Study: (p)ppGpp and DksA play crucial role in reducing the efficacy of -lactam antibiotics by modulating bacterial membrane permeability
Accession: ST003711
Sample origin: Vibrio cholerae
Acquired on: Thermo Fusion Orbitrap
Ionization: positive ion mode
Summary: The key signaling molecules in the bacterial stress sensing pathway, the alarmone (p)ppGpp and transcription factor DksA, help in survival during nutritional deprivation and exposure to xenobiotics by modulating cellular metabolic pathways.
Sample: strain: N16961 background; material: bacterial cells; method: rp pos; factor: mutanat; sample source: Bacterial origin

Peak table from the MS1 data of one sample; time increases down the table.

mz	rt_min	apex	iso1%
578.0348	2.44	9.7e3	-
129.0545	2.44	5.8e3	-
601.0246	2.44	5.6e3	-
607.0551	2.44	5.6e3	-
302.1717	2.44	4.8e3	-
469.0990	2.44	3.8e3	-
321.3194	2.44	3.7e3	-
313.0517	2.46	2.7e4	-
542.0582	2.46	1.7e4	-
361.0460	2.46	8.5e3	-
149.0449	2.46	8.5e3	-
585.0732	2.46	7.9e3	-
352.0362	2.46	7.7e3	-
239.2370	2.46	7.0e3	-
163.1482	2.46	6.1e3	-
268.0558	2.46	5.0e3	-
594.1581	2.46	4.8e3	-
306.2429	2.46	3.0e3	-
573.0991	2.49	1.4e4	-
579.0432	2.49	1.0e4	-
383.0338	2.49	8.8e3	-
631.0758	2.49	7.9e3	-
133.0496	2.49	6.5e3	-
113.0234	2.49	5.7e3	-
327.0146	2.49	5.5e3	-
141.0910	2.52	1.4e4	-
115.0391	2.52	9.5e3	-
195.9665	2.52	4.6e3	-
95.0605	2.52	3.7e3	-
237.2213	2.55	1.4e4	-
223.1603	2.55	6.6e3	-
193.1215	2.55	6.3e3	-
103.0391	2.55	6.0e3	-
91.0544	2.55	5.6e3	-
299.2581	2.58	1.6e4	-
93.0700	2.58	9.0e3	-
237.1847	2.58	4.9e3	-
207.2108	2.58	3.8e3	-
206.0668	2.58	3.7e3	-
463.1458	2.61	1.5e4	-
241.2048	2.61	5.4e3	-
112.0758	2.61	3.8e3	-
175.0965	2.61	3.7e3	-
176.9706	2.61	3.3e3	-
204.0631	2.64	3.8e4	-
123.0442	2.64	1.4e4	-
147.0441	2.64	1.0e4	-
119.0492	2.64	8.0e3	-
90.0632	2.64	6.2e3	-
282.2792	2.64	5.9e3	-
83.0493	2.64	4.9e3	-
130.1308	2.64	4.2e3	-
245.9489	2.64	3.8e3	-
151.0088	2.64	3.7e3	-
535.1884	2.67	1.7e4	-
246.1449	2.67	1.3e4	-
266.0336	2.67	1.0e4	-
375.1018	2.67	5.7e3	-
129.0545	2.67	4.5e3	-
72.0890	2.67	3.9e3	-
271.2632	2.70	1.9e4	-
100.0394	2.70	6.8e3	-
369.3518	2.70	6.8e3	-
95.0493	2.70	5.1e3	-
286.2823	2.70	4.8e3	-
280.0968	2.70	4.0e3	-
357.0670	2.73	9.5e3	-
183.1015	2.73	8.4e3	-
428.3817	2.73	5.0e3	-
173.0801	2.73	3.8e3	-
406.3529	2.76	1.2e4	-
154.0839	2.76	9.0e3	-
243.2319	2.76	7.1e3	-
237.1849	2.76	5.9e3	-
143.9590	2.76	5.3e3	-
107.0009	2.76	5.1e3	-
163.0390	2.76	4.9e3	-
177.0070	2.76	4.9e3	-
96.0890	2.76	4.5e3	-
229.1799	2.76	4.5e3	-
161.1173	2.76	4.2e3	-
463.1309	2.79	1.5e4	-
167.1067	2.79	1.5e4	-
125.0026	2.79	9.0e3	-
265.2527	2.79	7.9e3	-
115.0390	2.79	6.8e3	-
265.0854	2.79	6.8e3	-
187.0965	2.79	4.7e3	-
205.1224	2.79	4.2e3	-
106.0042	2.79	4.0e3	-
299.0618	2.82	2.6e4	-
255.2683	2.82	1.3e4	-
133.1010	2.82	1.2e4	-
77.0599	2.82	1.0e4	-
146.9376	2.82	9.5e3	-
129.0546	2.82	7.4e3	-
185.1649	2.82	6.6e3	-
142.1672	2.82	6.5e3	-
97.0077	2.82	5.1e3	-
449.1216	2.82	4.7e3	-
234.9517	2.82	4.2e3	-
100.1122	2.82	4.1e3	-
236.2090	2.82	3.6e3	-
165.0910	2.85	4.2e4	-
152.9975	2.85	1.3e4	-
229.2162	2.85	1.0e4	-
169.0860	2.85	9.1e3	-
223.1603	2.85	6.3e3	-
203.1431	2.85	4.6e3	-
81.0449	2.85	4.2e3	-
107.9669	2.85	3.3e3	-
219.1339	2.88	2.6e4	-
249.1850	2.88	1.7e4	-
107.0493	2.88	8.4e3	-
406.1457	2.88	8.4e3	-
174.1278	2.88	4.9e3	-
251.2371	2.88	4.4e3	-
163.0751	2.88	3.4e3	-
141.0910	2.91	1.5e4	-
299.1004	2.91	1.0e4	-
235.2462	2.91	8.6e3	-
100.0839	2.91	7.3e3	-
247.1289	2.91	7.1e3	-
297.2788	2.91	4.6e3	-
131.9505	2.91	4.3e3	-
119.0856	2.94	1.4e4	-
464.1432	2.94	1.3e4	-
260.1606	2.94	1.1e4	-
211.2057	2.94	8.0e3	-
175.1329	2.94	6.8e3	-
70.0653	2.94	5.0e3	-
227.1643	2.94	4.7e3	-
112.0839	2.94	4.6e3	-
313.2140	2.94	4.3e3	-
203.1067	2.94	3.8e3	-
158.0813	2.94	3.8e3	-
134.9869	2.97	1.5e4	-
185.1900	2.97	1.3e4	-
255.1721	2.97	1.0e4	-
171.1016	2.97	9.1e3	-
151.1482	2.97	7.8e3	-
267.2319	2.97	4.3e3	-
102.0632	2.97	3.7e3	-
105.9349	2.97	3.7e3	-
197.1163	2.97	3.6e3	-
281.0744	3.00	4.2e4	13
406.3529	3.00	2.6e4	-
390.1872	3.00	1.9e4	-
154.0839	3.00	1.7e4	-
392.3371	3.00	1.6e4	-
233.1496	3.00	1.3e4	-
157.0472	3.00	1.1e4	-
418.3165	3.00	9.9e3	-
239.0950	3.00	9.8e3	-
166.0724	3.00	8.2e3	-
193.1219	3.00	6.4e3	-
315.0501	3.00	5.7e3	-
430.0885	3.00	5.7e3	-
352.0906	3.03	7.4e3	-
189.1122	3.03	5.6e3	-
539.1599	3.03	4.8e3	-
191.1794	3.03	4.3e3	-
151.0754	3.06	1.5e4	-
202.0710	3.06	7.1e3	-
224.0529	3.06	4.8e3	-
139.0390	3.06	4.5e3	-
203.1431	3.06	3.7e3	-
289.2374	3.06	3.3e3	-
308.0812	3.09	3.3e4	-
145.1224	3.09	2.7e4	-
203.1795	3.09	7.5e3	-
431.0683	3.09	6.6e3	-
115.0385	3.09	6.5e3	-
466.1129	3.09	5.2e3	-
195.9665	3.09	4.9e3	-
179.1794	3.09	4.8e3	-
313.1144	3.09	4.0e3	-
219.2108	3.09	3.2e3	-
97.0649	3.11	1.5e4	-
156.1383	3.11	6.7e3	-
297.2789	3.11	5.4e3	-
431.0862	3.11	4.9e3	-
651.1063	3.11	4.2e3	-
95.0493	3.11	4.0e3	-
635.1415	3.14	1.4e4	-
326.0570	3.14	6.3e3	-
155.1342	3.14	4.5e3	-
128.1071	3.14	4.1e3	-
394.3471	3.14	4.0e3	-
164.1362	3.14	3.3e3	-
148.0605	3.17	1.7e4	-
206.1984	3.17	5.4e3	-
161.1173	3.17	3.7e3	-
130.1308	3.17	3.6e3	-
220.0638	3.20	4.5e4	-
149.0962	3.20	8.9e3	-
161.0961	3.20	7.1e3	-
158.1257	3.20	4.7e3	-
180.1019	3.20	4.4e3	-
166.9864	3.23	7.7e3	-
